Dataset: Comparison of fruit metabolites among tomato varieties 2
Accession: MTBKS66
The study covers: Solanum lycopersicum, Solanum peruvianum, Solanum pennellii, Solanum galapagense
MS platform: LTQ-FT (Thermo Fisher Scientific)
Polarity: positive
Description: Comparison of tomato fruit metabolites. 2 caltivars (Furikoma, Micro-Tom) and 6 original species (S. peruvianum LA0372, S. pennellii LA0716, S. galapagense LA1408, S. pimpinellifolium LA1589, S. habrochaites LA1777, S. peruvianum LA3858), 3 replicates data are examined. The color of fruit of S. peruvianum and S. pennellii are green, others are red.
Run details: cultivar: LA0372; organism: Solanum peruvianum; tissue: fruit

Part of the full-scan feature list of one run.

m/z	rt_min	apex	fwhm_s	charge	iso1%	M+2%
1118.682	49.28	7.3e3	18	-	-	-
541.615	49.34	9.3e3	29	-	-	-
266.233	49.37	1.7e4	42	-	-	-
249.206	49.41	1.3e4	19	-	-	-
810.434	49.41	8.3e3	30	2	124	-
553.262	49.44	1.7e4	44	3	52	-
540.604	49.44	1.4e4	70	3	85	-
1103.705	49.44	1.3e4	90	-	-	-
1255.536	49.44	1.2e4	33	-	-	-
609.311	49.44	6.8e3	20	-	-	-
379.043	49.44	6.3e3	11	-	-	-
376.023	49.44	6.1e3	28	-	-	-
1120.732	49.47	9.9e3	26	-	-	-
378.020	49.47	6.3e3	27	-	-	-
730.540	49.50	9.9e3	32	-	-	-
810.899	49.53	1.9e4	28	-	-	-
415.198	49.56	7.1e3	11	-	-	-
1101.627	49.56	5.1e3	18	-	-	-
266.233	49.59	1.1e4	9	-	-	-
539.622	49.59	1.1e4	41	1	53	-
614.485	49.62	2.1e4	13	-	-	-
482.406	49.62	1.6e4	63	-	-	-
610.303	49.65	5.2e3	19	-	-	-
812.421	49.68	8.8e3	28	-	-	-
333.243	49.71	8.6e3	13	-	-	-
308.001	49.74	2.6e4	20	-	-	-
336.327	49.74	1.3e4	9	-	-	-
540.604	49.78	1.4e4	86	-	-	-
506.385	49.78	9.7e3	9	-	-	-
271.188	49.78	8.4e3	20	-	-	-
438.380	49.84	1.6e4	17	-	-	-
811.401	49.84	1.2e4	7	-	-	-
378.040	49.87	3.4e4	22	-	-	-
249.206	49.90	1.4e4	18	-	-	-
235.176	49.90	1.1e4	18	-	-	-
798.567	49.90	6.2e3	26	-	-	-
540.939	49.93	1.1e4	20	-	-	-
570.448	49.93	7.3e3	15	-	-	-
308.001	49.96	2.4e4	15	-	-	-
810.382	49.96	1.0e4	18	2	103	-
394.353	49.96	8.7e3	17	-	-	-
415.198	49.99	9.7e3	32	-	-	-
1125.647	50.02	8.3e3	26	-	-	-
1124.604	50.05	6.5e3	15	-	-	-
391.284	50.08	2.4e4	13	-	-	-
772.478	50.08	9.9e3	11	-	-	-
526.432	50.11	2.3e4	31	-	-	-
810.434	50.14	1.0e4	119	-	-	-
391.285	50.18	3.3e4	25	-	-	-
249.206	50.18	1.3e4	60	-	-	-
810.899	50.24	1.6e4	17	-	-	-
553.597	50.24	1.1e4	17	-	-	-
999.563	50.24	9.5e3	25	-	-	-
611.276	50.30	8.1e3	43	-	-	-
382.029	50.33	1.7e4	91	-	-	-
266.233	50.33	1.6e4	119	-	-	-
1119.687	50.36	6.0e3	17	-	-	-
540.955	50.36	5.4e3	13	-	-	-
308.001	50.39	2.3e4	21	-	-	-
1123.714	50.39	1.1e4	32	-	-	-
380.041	50.43	7.0e3	32	-	-	-
1102.663	50.46	6.8e3	11	-	-	-
438.379	50.49	1.4e4	34	-	-	-
812.421	50.49	1.2e4	15	-	-	-
415.198	50.49	1.2e4	8	-	-	-
1125.649	50.49	8.6e3	28	-	-	-
308.001	50.52	2.4e4	11	-	-	-
610.296	50.52	1.2e4	54	-	-	-
381.036	50.55	2.7e4	30	-	-	-
818.413	50.55	1.3e4	21	-	-	-
810.935	50.59	6.8e3	9	-	-	-
351.290	50.65	2.8e4	11	-	-	-
309.998	50.65	2.5e4	43	-	-	-
570.827	50.65	7.6e3	9	-	-	-
609.241	50.65	6.9e3	11	-	-	-
810.880	50.68	7.6e3	32	-	-	-
382.029	50.77	1.7e4	17	-	-	-
1255.534	50.77	1.1e4	99	-	-	-
380.041	50.77	1.1e4	17	-	-	-
381.036	50.80	2.8e4	11	-	-	-
1101.659	50.80	1.1e4	32	1	72	-
1119.687	50.80	4.6e3	11	-	-	-
540.955	50.83	5.3e3	15	-	-	-
415.198	50.86	8.7e3	13	-	-	-
740.524	50.89	9.8e3	32	-	-	-
541.613	50.89	9.4e3	19	-	-	-
810.936	50.89	8.2e3	76	-	-	-
1253.534	50.93	2.6e4	77	-	-	-
309.998	50.93	2.6e4	13	-	-	-
308.001	50.96	2.6e4	32	-	-	-
1126.690	50.96	8.5e3	35	-	-	-
818.915	51.02	1.1e4	22	-	-	-
381.036	51.05	2.2e4	32	-	-	-
470.357	51.05	1.3e4	50	-	-	-
351.290	51.08	1.5e4	17	-	-	-
307.997	51.08	4.8e3	20	-	-	-
1140.616	51.11	1.0e4	84	-	-	-
235.185	51.11	4.9e3	17	-	-	-
611.276	51.11	4.3e3	13	-	-	-
235.175	51.14	5.3e3	26	-	-	-
